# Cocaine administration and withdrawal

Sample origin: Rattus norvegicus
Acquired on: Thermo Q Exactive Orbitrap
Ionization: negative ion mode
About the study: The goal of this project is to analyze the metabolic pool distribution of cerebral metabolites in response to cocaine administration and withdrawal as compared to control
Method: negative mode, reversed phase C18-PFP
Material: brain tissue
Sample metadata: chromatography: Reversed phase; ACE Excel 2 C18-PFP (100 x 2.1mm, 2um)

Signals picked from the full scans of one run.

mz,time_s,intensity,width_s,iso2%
558.9,37,1.8e4,2,-
983.0,37,1.3e4,2,-
948.0,37,1.2e4,2,-
594.8,37,9.0e3,2,-
779.0,37,7.2e3,3,-
281.1,37,3.8e4,2,-
241.1,37,3.8e4,2,-
280.1,37,3.7e4,2,-
430.0,37,2.9e4,2,-
377.9,37,2.8e4,2,-
378.9,37,2.2e4,2,-
260.1,37,1.9e4,4,-
113.0,37,1.9e4,2,-
318.0,37,1.9e4,2,-
754.5,37,1.7e4,2,-
524.4,37,1.6e4,3,-
750.5,37,1.1e4,2,-
422.1,37,1.1e4,1,-
843.0,37,1.1e4,2,-
254.2,37,9.7e3,3,-
228.1,37,7.8e3,2,-
777.8,37,7.8e3,2,-
941.9,37,6.9e3,2,-
264.1,37,6.4e3,2,-
637.8,37,6.3e3,2,-
160.1,37,3.6e4,2,-
666.8,37,3.5e4,2,-
463.9,37,3.2e4,2,-
154.1,37,2.5e4,2,-
656.5,37,2.4e4,4,-
658.9,37,2.2e4,2,-
190.0,37,2.0e4,6,-
515.9,37,2.0e4,4,-
799.8,37,1.4e4,2,-
662.7,37,1.1e4,2,-
938.9,37,1.0e4,2,-
191.0,37,8.3e3,1,-
708.0,37,7.0e3,2,-
220.1,38,3.7e4,2,-
365.0,38,3.4e4,1,-
302.1,38,2.9e4,5,-
159.1,38,2.1e4,2,-
711.9,38,1.9e4,4,-
233.1,38,1.1e4,2,-
588.0,38,6.4e3,2,-
364.2,38,2.6e4,4,-
253.0,38,2.2e4,4,-
204.0,38,2.2e4,2,-
207.0,38,9.8e3,2,-
203.1,38,8.5e3,3,-
271.1,39,3.2e4,3,-
753.0,39,2.6e4,2,-
355.1,39,2.5e4,6,-
217.1,39,2.5e4,5,-
266.1,39,2.3e4,4,-
454.3,39,2.1e4,3,-
479.9,39,1.3e4,5,-
198.0,39,1.3e4,3,-
251.0,39,4.0e4,4,-
606.0,39,3.3e4,2,-
504.9,39,3.3e4,2,-
292.0,39,3.3e4,2,-
689.2,39,3.2e4,2,-
681.8,39,3.1e4,2,-
856.8,39,2.8e4,3,-
787.0,39,2.8e4,3,-
329.9,39,2.7e4,4,-
456.1,39,2.6e4,2,-
659.9,39,2.6e4,3,-
282.2,39,2.3e4,4,-
424.0,39,2.3e4,3,-
566.9,39,2.3e4,4,-
451.8,39,2.2e4,2,-
668.6,39,2.2e4,2,-
339.1,39,2.1e4,5,-
628.0,39,2.1e4,4,-
312.1,39,2.1e4,4,-
560.7,39,2.0e4,3,-
706.6,39,2.0e4,3,-
230.0,39,1.9e4,4,-
249.1,39,1.9e4,5,-
698.8,39,1.8e4,5,-
997.7,39,1.6e4,2,-
205.0,39,1.5e4,2,-
418.9,39,1.5e4,5,-
808.7,39,1.3e4,5,-
654.9,39,1.3e4,3,-
163.0,39,1.3e4,3,-
636.4,39,1.2e4,3,-
826.8,39,9.6e3,3,-
272.0,39,4.0e4,2,-
606.3,39,3.4e4,3,-
183.0,39,3.4e4,3,-
620.7,39,3.2e4,3,-
557.7,39,3.2e4,2,-
604.7,39,3.1e4,3,-
457.9,39,3.0e4,2,-
432.8,39,3.0e4,4,-
173.0,39,3.0e4,2,-
707.6,39,3.0e4,2,-
859.6,39,2.8e4,3,-
819.9,39,2.8e4,3,-
675.9,39,2.7e4,1,-
946.0,39,2.7e4,2,-
523.9,39,2.7e4,3,-
978.1,39,2.7e4,4,-
846.2,39,2.7e4,2,-
172.1,39,2.7e4,2,-
920.1,39,2.6e4,2,-
419.8,39,2.6e4,3,-
852.4,39,2.6e4,3,-
981.2,39,2.5e4,3,-
709.7,39,2.5e4,2,-
769.8,39,2.5e4,2,-
572.9,39,2.5e4,4,-
600.9,39,2.5e4,4,-
409.7,39,2.5e4,2,-
237.0,39,2.5e4,2,-
727.8,39,2.4e4,4,-
211.1,39,2.4e4,4,-
288.0,39,2.4e4,3,-
958.3,39,2.4e4,2,-
915.4,39,2.3e4,2,-
671.9,39,2.3e4,2,-
501.0,39,2.2e4,3,-
801.0,39,2.2e4,1,-
646.9,39,2.2e4,4,-
683.9,39,2.2e4,2,-
757.1,39,2.2e4,3,-
480.7,39,2.1e4,2,-
886.6,39,2.1e4,2,-
503.9,39,2.1e4,2,-
730.0,39,2.0e4,3,-
791.8,39,2.0e4,4,-
914.2,39,2.0e4,2,-
490.2,39,2.0e4,3,-
663.0,39,2.0e4,3,-
473.9,39,2.0e4,2,-
614.0,39,2.0e4,3,-
919.1,39,2.0e4,3,-
643.9,39,1.9e4,4,-
799.3,39,1.9e4,4,-
634.0,39,1.9e4,4,-
869.8,39,1.9e4,3,-
411.9,39,1.9e4,4,-
829.5,39,1.9e4,2,-
835.7,39,1.9e4,3,-
255.2,39,1.9e4,5,-
547.9,39,1.8e4,5,-
457.0,39,1.8e4,3,-
673.9,39,1.8e4,4,-
526.0,39,1.8e4,3,-
587.2,39,1.7e4,4,-
798.0,39,1.7e4,3,-
674.9,39,1.7e4,2,-
528.0,39,1.6e4,4,-
805.4,39,1.6e4,2,-
845.0,39,1.6e4,4,-
652.5,39,1.6e4,2,-
296.0,39,1.6e4,4,-
492.9,39,1.5e4,4,-
447.9,39,1.5e4,4,-
538.8,39,1.5e4,5,-
942.9,39,1.5e4,3,-
624.9,39,1.5e4,3,-
539.8,39,1.5e4,4,-
615.9,39,1.4e4,4,-
749.8,39,1.4e4,2,-
595.9,39,1.4e4,3,-
386.0,39,1.4e4,4,-
973.8,39,1.3e4,4,-
743.2,39,1.3e4,3,-
494.0,39,1.3e4,4,-
968.8,39,1.3e4,4,-
755.2,39,1.2e4,4,-
960.8,39,1.2e4,3,-
265.0,39,1.0e4,4,-
863.6,40,3.6e4,3,-
771.0,40,3.2e4,3,-
809.9,40,3.0e4,2,-
947.5,40,2.9e4,2,-
416.0,40,2.9e4,4,-
425.8,40,2.8e4,2,-
429.1,40,2.8e4,4,-
771.8,40,2.8e4,2,-
482.8,40,2.7e4,2,-
668.0,40,2.7e4,3,-
313.1,40,2.7e4,4,-
556.9,40,2.7e4,3,-
290.0,40,2.6e4,3,-
731.2,40,2.6e4,3,-
472.9,40,2.6e4,2,-
384.1,40,2.6e4,3,-
524.8,40,2.5e4,3,-
445.8,40,2.5e4,3,-
802.0,40,2.5e4,2,-
928.3,40,2.4e4,5,-
760.7,40,2.4e4,3,-
849.8,40,2.4e4,4,-
256.0,40,2.4e4,2,-
875.8,40,2.3e4,3,-
202.0,40,2.3e4,3,-
685.9,40,2.3e4,2,-
541.8,40,2.3e4,3,-
930.3,40,2.3e4,4,-
535.1,40,2.3e4,4,-
545.8,40,2.3e4,2,-
445.0,40,2.2e4,4,-
939.8,40,2.2e4,2,-
644.9,40,2.2e4,4,-
520.0,40,2.2e4,3,-
478.9,40,2.2e4,3,-
594.1,40,2.2e4,5,-
629.9,40,2.2e4,3,-
603.9,40,2.2e4,3,-
439.0,40,2.2e4,3,-
380.1,40,2.2e4,4,-
796.2,40,2.1e4,4,-
987.7,40,2.1e4,2,-
593.2,40,2.1e4,6,-
922.5,40,2.1e4,3,-
716.0,40,2.1e4,3,-
740.3,40,2.1e4,2,-
417.8,40,2.1e4,3,-
880.6,40,2.1e4,2,-
722.8,40,2.1e4,4,-
945.1,40,2.1e4,3,-
474.9,40,2.0e4,4,-
759.1,40,2.0e4,2,-
813.2,40,2.0e4,2,-
818.2,40,2.0e4,3,-
569.9,40,2.0e4,3,-
840.1,40,2.0e4,4,-
761.5,40,2.0e4,3,-
821.8,40,2.0e4,4,-
734.1,40,1.9e4,4,-
413.8,40,1.9e4,4,-
639.3,40,1.9e4,4,-
678.9,40,1.9e4,2,-
626.8,40,1.9e4,3,-
542.7,40,1.9e4,5,-
955.7,40,1.8e4,4,-
700.9,40,1.8e4,4,-
532.9,40,1.8e4,4,-
434.0,40,1.8e4,4,-
505.7,40,1.8e4,3,-
815.0,40,1.8e4,3,-
591.2,40,1.8e4,5,-
549.8,40,1.8e4,4,-
489.6,40,1.7e4,2,-
909.5,40,1.7e4,2,-
531.9,40,1.7e4,2,-
934.8,40,1.7e4,4,-
623.1,40,1.6e4,4,-
961.5,40,1.6e4,3,-
511.7,40,1.5e4,3,-
904.3,40,1.5e4,4,-
274.1,40,1.5e4,4,-
572.0,40,1.5e4,4,-
692.0,40,1.5e4,2,-
927.5,40,1.5e4,3,-
530.9,40,1.5e4,3,-
902.3,40,1.4e4,3,-
753.6,40,1.4e4,4,-
534.7,40,1.3e4,4,-
699.9,40,1.3e4,3,-
609.7,40,1.3e4,2,-
951.7,40,1.3e4,2,-
971.4,40,1.3e4,2,-
651.9,40,1.0e4,3,-
420.7,40,3.7e4,2,-
780.1,40,3.1e4,3,-
882.3,40,3.1e4,2,-
431.9,40,3.0e4,3,-
411.0,40,3.0e4,4,-
423.1,40,2.8e4,3,-
448.9,40,2.7e4,3,-
500.0,40,2.5e4,3,-
171.0,40,2.5e4,3,-
701.8,40,2.5e4,2,-
910.9,40,2.5e4,2,-
498.8,40,2.4e4,2,-
247.0,40,2.4e4,4,-
517.7,40,2.4e4,2,-
688.3,40,2.4e4,5,-
995.8,40,2.3e4,2,-
476.7,40,2.3e4,6,-
579.0,40,2.2e4,2,-
392.8,40,2.1e4,3,-
545.0,40,2.1e4,5,-
905.9,40,2.1e4,2,-
993.0,40,2.0e4,4,-
510.9,40,2.0e4,4,-
556.1,40,2.0e4,3,-
521.9,40,2.0e4,4,-
896.8,40,1.9e4,4,-
856.0,40,1.9e4,3,-
370.2,40,1.9e4,4,-
720.6,40,1.9e4,2,-
598.8,40,1.9e4,4,-
796.8,40,1.8e4,5,-
591.9,40,1.8e4,3,-
440.9,40,1.8e4,2,-
854.0,40,1.8e4,3,-
964.5,40,1.8e4,2,-
583.0,40,1.8e4,4,-
440.0,40,1.6e4,4,-
987.2,40,1.6e4,3,-
740.9,40,1.6e4,4,-
937.0,40,1.6e4,2,-
513.0,40,1.6e4,5,-
778.4,40,1.6e4,3,-
657.3,40,1.6e4,2,-
878.7,40,1.5e4,4,-
212.1,40,1.4e4,4,-
568.0,40,1.3e4,5,-
755.9,40,1.3e4,4,-
777.1,40,1.2e4,6,-
731.8,40,1.2e4,4,-
597.5,40,1.2e4,3,-
507.0,40,1.1e4,4,-
609.0,40,1.1e4,4,-
285.1,41,3.7e4,4,-
283.2,41,3.0e4,2,-
974.8,41,2.9e4,4,-
661.0,41,2.7e4,4,-
766.1,41,2.7e4,4,-
278.2,41,2.5e4,4,-
144.1,41,2.3e4,4,-
203.0,41,2.3e4,2,-
361.9,41,2.1e4,3,-
414.8,41,2.1e4,2,-
574.2,41,2.0e4,2,-
704.3,41,2.0e4,2,-
348.0,41,1.9e4,4,-
566.1,41,1.9e4,4,-
717.1,41,1.8e4,4,-
536.1,41,1.5e4,2,-
460.8,41,1.5e4,2,-
459.8,41,1.5e4,4,-
634.9,41,1.5e4,5,-
959.6,41,1.4e4,3,-
608.7,41,1.4e4,4,-
623.8,41,1.3e4,5,-
441.8,41,2.9e4,4,-
231.1,41,2.9e4,5,-
303.1,41,2.7e4,4,-
116.0,41,2.4e4,2,-
396.2,41,2.3e4,4,-
159.0,41,2.0e4,2,-
482.0,41,1.9e4,2,-
408.1,41,1.9e4,2,-
438.1,41,1.9e4,3,-
223.1,41,1.7e4,2,-
752.4,41,1.6e4,4,-
458.8,41,1.4e4,2,-
395.0,42,3.9e4,3,-
381.1,42,3.8e4,2,-
442.9,42,3.7e4,3,-
436.9,42,3.7e4,3,-
429.9,42,3.7e4,2,-
382.0,42,3.4e4,3,-
130.1,42,2.9e4,2,-
277.0,42,2.5e4,2,-
160.3,42,2.5e4,2,-
226.0,42,2.4e4,3,-
218.9,42,2.4e4,3,-
228.1,42,2.4e4,2,-
321.1,42,2.3e4,4,-
153.1,42,1.8e4,3,-
517.0,42,1.4e4,2,-
584.2,42,1.2e4,3,-
697.7,42,1.2e4,1,-
697.0,42,9.3e3,2,-
151.1,42,3.4e4,2,-
338.1,42,3.0e4,1,-
307.2,42,2.8e4,4,-
385.1,42,2.3e4,5,-
310.1,42,2.2e4,5,-
209.1,42,1.9e4,2,-
194.1,42,1.8e4,3,-
239.1,42,1.8e4,2,-
258.1,42,1.6e4,1,-
227.1,42,1.6e4,1,-
264.0,42,1.4e4,2,-
484.9,42,1.4e4,2,-
356.1,42,1.1e4,2,-
758.7,42,8.8e3,1,-
379.1,42,3.0e4,2,-
349.1,42,2.9e4,5,-
103.1,42,2.6e4,4,-
521.1,42,2.0e4,3,-
273.0,42,1.7e4,1,-
205.0,42,1.7e4,1,-
109.1,42,1.6e4,1,-
265.1,42,1.3e4,1,-
170.2,42,9.9e3,2,-
692.5,43,1.9e4,2,-
676.9,43,2.8e4,1,-
688.9,43,2.4e4,2,-
